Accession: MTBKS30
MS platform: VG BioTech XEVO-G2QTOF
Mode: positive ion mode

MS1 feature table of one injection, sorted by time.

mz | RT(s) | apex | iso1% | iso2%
571.689 | 208 | 1.3e2 | - | -
161.132 | 210 | 3.6e2 | - | -
421.153 | 210 | 2.1e2 | - | -
186.953 | 210 | 1.6e2 | - | -
147.114 | 210 | 1.3e2 | - | -
130.050 | 210 | 1.2e2 | - | -
378.076 | 210 | 1.8e2 | - | -
102.012 | 210 | 1.7e2 | - | -
709.173 | 211 | 1.8e2 | - | -
433.110 | 212 | 3.5e2 | - | -
434.119 | 212 | 1.3e2 | - | -
169.977 | 213 | 2.7e2 | - | -
177.051 | 213 | 2.5e2 | - | -
202.953 | 213 | 1.4e2 | - | -
534.195 | 213 | 3.2e2 | - | -
359.167 | 213 | 3.0e2 | - | -
143.041 | 213 | 2.1e2 | - | -
710.188 | 213 | 1.6e2 | - | -
181.050 | 214 | 2.7e2 | - | -
216.122 | 214 | 1.9e2 | - | -
112.018 | 214 | 1.5e2 | - | -
154.988 | 214 | 1.2e2 | - | -
175.147 | 214 | 4.2e2 | - | -
130.967 | 214 | 3.0e2 | - | -
128.951 | 214 | 2.2e2 | - | -
186.960 | 214 | 2.1e2 | - | -
183.101 | 214 | 1.5e2 | - | -
406.189 | 214 | 1.4e2 | - | -
393.063 | 215 | 2.1e2 | - | -
154.992 | 215 | 1.9e2 | - | -
179.029 | 215 | 1.8e2 | - | -
295.105 | 215 | 1.2e2 | - | -
165.127 | 215 | 1.7e2 | - | -
169.087 | 215 | 1.6e2 | - | -
130.012 | 215 | 1.4e2 | - | -
199.988 | 215 | 1.3e2 | - | -
345.134 | 215 | 4.3e2 | - | -
319.115 | 215 | 3.5e2 | - | -
375.151 | 215 | 2.4e2 | - | -
148.062 | 215 | 1.2e2 | - | -
